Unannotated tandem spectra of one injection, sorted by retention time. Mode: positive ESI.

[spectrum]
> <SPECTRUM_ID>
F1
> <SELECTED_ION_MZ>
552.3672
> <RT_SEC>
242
idx | Mass | I
---: | ---: | ---:
1 | 70.0649 | 6
2 | 86.0957 | 5
3 | 183.1461 | 37
4 | 184.1489 | 4
5 | 211.1408 | 54
6 | 212.1436 | 6
7 | 229.1511 | 100
8 | 230.1540 | 14
9 | 306.2124 | 3
10 | 324.2226 | 11
11 | 342.2320 | 6
12 | 421.2751 | 2
13 | 439.2850 | 4
14 | 552.3665 | 13

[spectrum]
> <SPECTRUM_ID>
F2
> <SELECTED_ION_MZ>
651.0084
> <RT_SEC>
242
idx | Mass | I
---: | ---: | ---:
1 | 120.0787 | 100
2 | 121.0825 | 10
3 | 129.0998 | 12
4 | 141.0997 | 16
5 | 169.0938 | 26
6 | 186.1204 | 8
7 | 199.1039 | 20
8 | 217.1297 | 29
9 | 219.1458 | 87
10 | 220.1484 | 15
11 | 227.0993 | 37
12 | 245.1250 | 16
13 | 247.1399 | 41
14 | 326.1654 | 21

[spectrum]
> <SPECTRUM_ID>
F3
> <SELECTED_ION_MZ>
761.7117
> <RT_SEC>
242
idx | Mass | I
---: | ---: | ---:
1 | 120.0788 | 50
2 | 244.1250 | 100
3 | 269.1020 | 49
4 | 324.1519 | 43
5 | 392.1864 | 61
6 | 393.1722 | 67
7 | 397.1588 | 53
8 | 411.1812 | 42
9 | 485.2321 | 57
10 | 673.3303 | 60
11 | 682.3387 | 60
12 | 682.8421 | 43
13 | 747.8574 | 63
14 | 748.3597 | 45

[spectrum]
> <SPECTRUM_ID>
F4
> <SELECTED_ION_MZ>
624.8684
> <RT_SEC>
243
idx | Mass | I
---: | ---: | ---:
1 | 70.0654 | 3
2 | 169.1313 | 30
3 | 170.1346 | 3
4 | 197.1258 | 16
5 | 229.1512 | 12
6 | 310.2090 | 3
7 | 393.9637 | 2
8 | 475.9864 | 2
9 | 477.9826 | 4
10 | 539.9991 | 11
11 | 558.0093 | 3
12 | 622.0207 | 100
13 | 623.0235 | 16
14 | 624.8685 | 5

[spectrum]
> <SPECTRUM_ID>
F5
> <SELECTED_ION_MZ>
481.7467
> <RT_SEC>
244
idx | Mass | I
---: | ---: | ---:
1 | 70.0649 | 7
2 | 120.0790 | 100
3 | 121.0822 | 9
4 | 143.1161 | 10
5 | 171.1119 | 6
6 | 199.1053 | 22
7 | 217.1308 | 34
8 | 218.1342 | 6
9 | 223.1048 | 17
10 | 227.0997 | 44
11 | 228.1024 | 6
12 | 245.1250 | 24
13 | 326.1668 | 18
14 | 471.2191 | 10

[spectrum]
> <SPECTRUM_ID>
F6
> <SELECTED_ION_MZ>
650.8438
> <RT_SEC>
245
idx | Mass | I
---: | ---: | ---:
1 | 155.0796 | 12
2 | 173.1265 | 25
3 | 183.1472 | 13
4 | 201.1212 | 43
5 | 213.0845 | 13
6 | 217.1311 | 11
7 | 230.1111 | 100
8 | 231.1136 | 10
9 | 245.1255 | 12
10 | 300.1884 | 24
11 | 337.2195 | 32
12 | 365.2147 | 23
13 | 594.3182 | 12
14 | 609.3318 | 10

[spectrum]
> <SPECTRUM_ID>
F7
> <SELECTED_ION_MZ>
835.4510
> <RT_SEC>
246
idx | Mass | I
---: | ---: | ---:
1 | 136.0742 | 68
2 | 169.1317 | 24
3 | 181.0953 | 44
4 | 197.1260 | 21
5 | 229.1522 | 63
6 | 258.1055 | 15
7 | 275.0998 | 18
8 | 292.1260 | 100
9 | 293.1290 | 15
10 | 421.1673 | 67
11 | 422.1703 | 14
12 | 624.8701 | 36
13 | 625.3708 | 24
14 | 835.4512 | 64

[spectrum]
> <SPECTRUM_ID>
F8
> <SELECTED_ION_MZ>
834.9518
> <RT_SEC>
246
idx | Mass | I
---: | ---: | ---:
1 | 136.0745 | 76
2 | 169.1320 | 27
3 | 181.0954 | 48
4 | 197.1269 | 24
5 | 229.1526 | 68
6 | 258.1057 | 14
7 | 275.1001 | 20
8 | 292.1266 | 100
9 | 293.1289 | 17
10 | 421.1679 | 63
11 | 422.1718 | 14
12 | 624.8707 | 31
13 | 625.3727 | 22
14 | 834.9521 | 64

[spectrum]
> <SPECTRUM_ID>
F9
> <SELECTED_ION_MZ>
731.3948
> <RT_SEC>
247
idx | Mass | I
---: | ---: | ---:
1 | 110.0701 | 8
2 | 116.0700 | 19
3 | 183.1476 | 11
4 | 187.1424 | 100
5 | 188.1459 | 11
6 | 211.1418 | 14
7 | 215.1374 | 34
8 | 217.0803 | 6
9 | 251.1476 | 6
10 | 316.1834 | 6
11 | 326.2046 | 7
12 | 431.2103 | 9
13 | 472.2109 | 10
14 | 607.3126 | 6

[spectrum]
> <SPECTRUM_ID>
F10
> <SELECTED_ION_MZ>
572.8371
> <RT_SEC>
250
idx | Mass | I
---: | ---: | ---:
1 | 70.0655 | 8
2 | 110.0706 | 19
3 | 183.1484 | 6
4 | 201.1221 | 9
5 | 223.1542 | 8
6 | 229.1177 | 13
7 | 229.1531 | 100
8 | 230.1568 | 16
9 | 251.1493 | 10
10 | 343.1592 | 24
11 | 365.1905 | 9
12 | 456.2429 | 6
13 | 565.3060 | 18
14 | 566.3094 | 6

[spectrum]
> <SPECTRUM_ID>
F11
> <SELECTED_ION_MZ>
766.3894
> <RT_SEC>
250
idx | Mass | I
---: | ---: | ---:
1 | 269.1053 | 37
2 | 310.1384 | 37
3 | 338.1693 | 42
4 | 380.1711 | 42
5 | 397.1636 | 39
6 | 407.1905 | 100
7 | 425.2008 | 53
8 | 485.2381 | 45
9 | 655.3623 | 46
10 | 673.3385 | 44
11 | 682.3469 | 49
12 | 682.8477 | 38
13 | 747.8658 | 51
14 | 748.3679 | 39

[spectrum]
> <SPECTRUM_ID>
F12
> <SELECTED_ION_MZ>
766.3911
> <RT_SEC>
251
idx | Mass | I
---: | ---: | ---:
1 | 120.0803 | 38
2 | 269.1055 | 41
3 | 310.1395 | 42
4 | 338.1703 | 42
5 | 380.1708 | 45
6 | 397.1636 | 42
7 | 407.1916 | 100
8 | 425.2021 | 59
9 | 485.2383 | 48
10 | 655.3633 | 42
11 | 673.3403 | 45
12 | 682.3491 | 49
13 | 747.8679 | 46
14 | 748.3690 | 39

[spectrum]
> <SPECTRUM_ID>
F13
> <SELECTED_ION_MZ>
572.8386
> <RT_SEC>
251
idx | Mass | I
---: | ---: | ---:
1 | 70.0659 | 12
2 | 110.0706 | 16
3 | 120.0797 | 10
4 | 136.0749 | 9
5 | 173.1283 | 12
6 | 180.1003 | 12
7 | 201.1227 | 14
8 | 229.1200 | 14
9 | 229.1536 | 100
10 | 230.1572 | 14
11 | 244.1294 | 13
12 | 251.1495 | 11
13 | 343.1603 | 27
14 | 565.3076 | 20

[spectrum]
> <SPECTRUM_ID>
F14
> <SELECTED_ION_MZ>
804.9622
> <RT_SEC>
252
idx | Mass | I
---: | ---: | ---:
1 | 136.0750 | 12
2 | 159.0912 | 27
3 | 173.1278 | 27
4 | 183.1492 | 15
5 | 201.1223 | 44
6 | 211.1431 | 18
7 | 217.1327 | 11
8 | 300.1909 | 31
9 | 308.1973 | 13
10 | 315.1457 | 17
11 | 330.2016 | 25
12 | 340.1620 | 17
13 | 427.2533 | 100
14 | 428.2569 | 31

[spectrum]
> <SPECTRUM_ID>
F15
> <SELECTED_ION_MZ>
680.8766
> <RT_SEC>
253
idx | Mass | I
---: | ---: | ---:
1 | 70.0660 | 5
2 | 110.0712 | 7
3 | 171.0764 | 5
4 | 189.0865 | 8
5 | 217.0817 | 18
6 | 229.1544 | 100
7 | 230.1574 | 14
8 | 251.1499 | 6
9 | 316.1495 | 5
10 | 365.1929 | 4
11 | 494.2350 | 4
12 | 559.2358 | 5
13 | 607.3190 | 4
14 | 672.3188 | 6

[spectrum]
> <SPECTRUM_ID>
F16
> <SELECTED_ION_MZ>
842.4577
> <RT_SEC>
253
idx | Mass | I
---: | ---: | ---:
1 | 136.0753 | 29
2 | 169.1332 | 34
3 | 197.1282 | 33
4 | 229.1545 | 77
5 | 279.1337 | 100
6 | 280.1372 | 16
7 | 307.1287 | 91
8 | 308.1321 | 16
9 | 436.1713 | 47
10 | 624.8762 | 54
11 | 625.3774 | 41
12 | 625.8793 | 17
13 | 745.3752 | 17
14 | 842.4577 | 60

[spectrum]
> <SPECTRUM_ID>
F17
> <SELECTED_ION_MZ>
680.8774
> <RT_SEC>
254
idx | Mass | I
---: | ---: | ---:
1 | 70.0664 | 5
2 | 110.0715 | 9
3 | 171.0767 | 5
4 | 183.1496 | 4
5 | 189.0869 | 8
6 | 217.0819 | 18
7 | 229.1549 | 100
8 | 230.1579 | 14
9 | 251.1502 | 6
10 | 316.1507 | 6
11 | 365.1938 | 5
12 | 494.2359 | 4
13 | 559.2372 | 5
14 | 672.3209 | 6

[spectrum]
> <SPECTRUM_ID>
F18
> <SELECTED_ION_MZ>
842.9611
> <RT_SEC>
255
idx | Mass | I
---: | ---: | ---:
1 | 136.0755 | 31
2 | 169.1335 | 36
3 | 197.1284 | 33
4 | 229.1549 | 82
5 | 279.1340 | 100
6 | 280.1383 | 16
7 | 307.1296 | 91
8 | 308.1326 | 16
9 | 310.2130 | 17
10 | 436.1723 | 41
11 | 624.8776 | 38
12 | 625.3771 | 32
13 | 745.3798 | 15
14 | 842.9617 | 38

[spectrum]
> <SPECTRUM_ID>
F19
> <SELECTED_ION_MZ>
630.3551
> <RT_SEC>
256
idx | Mass | I
---: | ---: | ---:
1 | 70.0662 | 7
2 | 110.0717 | 12
3 | 183.1501 | 5
4 | 187.1080 | 34
5 | 215.1030 | 12
6 | 223.1558 | 5
7 | 229.1553 | 100
8 | 230.1584 | 13
9 | 244.0937 | 6
10 | 251.1503 | 8
11 | 344.1461 | 7
12 | 458.1899 | 12
13 | 494.2375 | 6
14 | 571.2740 | 9

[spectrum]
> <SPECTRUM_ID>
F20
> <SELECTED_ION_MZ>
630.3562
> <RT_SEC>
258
idx | Mass | I
---: | ---: | ---:
1 | 70.0664 | 8
2 | 110.0720 | 13
3 | 187.1084 | 38
4 | 215.1032 | 11
5 | 223.1558 | 6
6 | 229.1557 | 100
7 | 230.1589 | 15
8 | 244.0932 | 7
9 | 251.1513 | 8
10 | 344.1472 | 7
11 | 458.1897 | 12
12 | 494.2380 | 5
13 | 571.2749 | 8
14 | 607.3227 | 6

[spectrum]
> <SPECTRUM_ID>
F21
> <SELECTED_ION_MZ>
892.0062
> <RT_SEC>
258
idx | Mass | I
---: | ---: | ---:
1 | 136.0762 | 48
2 | 169.1342 | 16
3 | 181.0980 | 30
4 | 197.1292 | 16
5 | 211.1447 | 14
6 | 275.1039 | 14
7 | 292.1306 | 83
8 | 342.2404 | 37
9 | 421.1739 | 62
10 | 422.1770 | 14
11 | 681.4218 | 34
12 | 681.9237 | 26
13 | 730.3804 | 18
14 | 892.0065 | 100

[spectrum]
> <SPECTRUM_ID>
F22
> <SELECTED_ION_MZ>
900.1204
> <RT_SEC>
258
idx | Mass | I
---: | ---: | ---:
1 | 120.0815 | 22
2 | 310.1409 | 23
3 | 338.1721 | 40
4 | 395.2307 | 28
5 | 407.1945 | 71
6 | 425.2055 | 49
7 | 506.2634 | 29
8 | 526.2723 | 27
9 | 655.3685 | 100
10 | 656.3718 | 38
11 | 673.3388 | 20
12 | 685.8264 | 23
13 | 882.9407 | 20
14 | 883.4400 | 20

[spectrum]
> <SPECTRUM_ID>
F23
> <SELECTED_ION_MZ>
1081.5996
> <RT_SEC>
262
idx | Mass | I
---: | ---: | ---:
1 | 211.1457 | 3
2 | 229.1562 | 4
3 | 308.1992 | 6
4 | 330.2064 | 7
5 | 340.1670 | 6
6 | 427.2589 | 100
7 | 428.2615 | 21
8 | 429.2645 | 3
9 | 453.2507 | 4
10 | 462.2713 | 12
11 | 480.2818 | 8
12 | 498.2926 | 4
13 | 941.0425 | 3
14 | 941.5491 | 4

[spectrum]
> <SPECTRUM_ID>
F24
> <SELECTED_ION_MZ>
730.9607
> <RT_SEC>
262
idx | Mass | I
---: | ---: | ---:
1 | 169.1351 | 100
2 | 197.1304 | 70
3 | 211.1459 | 16
4 | 231.1727 | 22
5 | 310.2157 | 17
6 | 510.8080 | 28
7 | 511.3098 | 17
8 | 559.3345 | 31
9 | 559.8364 | 22
10 | 615.8773 | 34
11 | 616.3784 | 28
12 | 672.4207 | 17
13 | 672.9218 | 17
14 | 730.9600 | 42

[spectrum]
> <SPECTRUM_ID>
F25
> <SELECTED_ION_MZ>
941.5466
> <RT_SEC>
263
idx | Mass | I
---: | ---: | ---:
1 | 136.0770 | 36
2 | 181.0990 | 23
3 | 231.1725 | 14
4 | 292.1322 | 70
5 | 421.1762 | 57
6 | 441.3121 | 26
7 | 730.3840 | 19
8 | 730.9603 | 22
9 | 731.4612 | 17
10 | 825.9620 | 18
11 | 826.4636 | 17
12 | 882.5038 | 14
13 | 883.0060 | 14
14 | 941.5463 | 100

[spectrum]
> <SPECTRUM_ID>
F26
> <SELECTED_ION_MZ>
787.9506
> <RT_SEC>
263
idx | Mass | I
---: | ---: | ---:
1 | 110.0721 | 4
2 | 187.1459 | 66
3 | 188.1486 | 8
4 | 215.1415 | 27
5 | 217.0836 | 4
6 | 229.1572 | 100
7 | 230.1600 | 14
8 | 251.1527 | 5
9 | 316.1902 | 5
10 | 431.2182 | 8
11 | 439.2951 | 5
12 | 494.2394 | 4
13 | 607.3259 | 5
14 | 787.9505 | 5

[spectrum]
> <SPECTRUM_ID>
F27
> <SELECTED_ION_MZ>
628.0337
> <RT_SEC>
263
idx | Mass | I
---: | ---: | ---:
1 | 70.0667 | 11
2 | 86.0979 | 28
3 | 136.0771 | 100
4 | 137.0811 | 11
5 | 169.1351 | 26
6 | 181.0988 | 54
7 | 183.1513 | 13
8 | 197.1302 | 19
9 | 231.1728 | 29
10 | 258.1108 | 13
11 | 275.1062 | 17
12 | 292.1325 | 67
13 | 293.1362 | 13
14 | 421.1768 | 33

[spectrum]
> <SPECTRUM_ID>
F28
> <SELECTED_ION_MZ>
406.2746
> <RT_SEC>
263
idx | Mass | I
---: | ---: | ---:
1 | 86.0985 | 21
2 | 120.0821 | 100
3 | 121.0837 | 9
4 | 146.1194 | 17
5 | 180.1042 | 6
6 | 187.1492 | 6
7 | 211.1481 | 6
8 | 233.1661 | 17
9 | 251.1538 | 8
10 | 259.2090 | 6
11 | 270.2057 | 7
12 | 271.2128 | 5
13 | 353.2502 | 11
14 | 371.2636 | 5

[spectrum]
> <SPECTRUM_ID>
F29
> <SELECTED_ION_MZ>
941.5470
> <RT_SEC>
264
idx | Mass | I
---: | ---: | ---:
1 | 136.0770 | 48
2 | 181.0993 | 29
3 | 197.1306 | 16
4 | 211.1465 | 16
5 | 231.1730 | 17
6 | 292.1326 | 90
7 | 421.1768 | 70
8 | 441.3119 | 29
9 | 730.3850 | 22
10 | 730.9603 | 22
11 | 731.4617 | 18
12 | 825.9626 | 19
13 | 826.4641 | 17
14 | 941.5474 | 100

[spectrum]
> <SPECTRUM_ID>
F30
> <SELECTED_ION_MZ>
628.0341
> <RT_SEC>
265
idx | Mass | I
---: | ---: | ---:
1 | 70.0670 | 29
2 | 86.0981 | 33
3 | 110.0728 | 32
4 | 136.0771 | 75
5 | 169.1356 | 27
6 | 181.0994 | 36
7 | 183.1513 | 100
8 | 211.1467 | 74
9 | 245.1890 | 27
10 | 292.1327 | 53
11 | 342.2432 | 78
12 | 343.1654 | 51
13 | 565.3159 | 50
14 | 593.3107 | 78

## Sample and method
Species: Mus musculus
MS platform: impact
Method: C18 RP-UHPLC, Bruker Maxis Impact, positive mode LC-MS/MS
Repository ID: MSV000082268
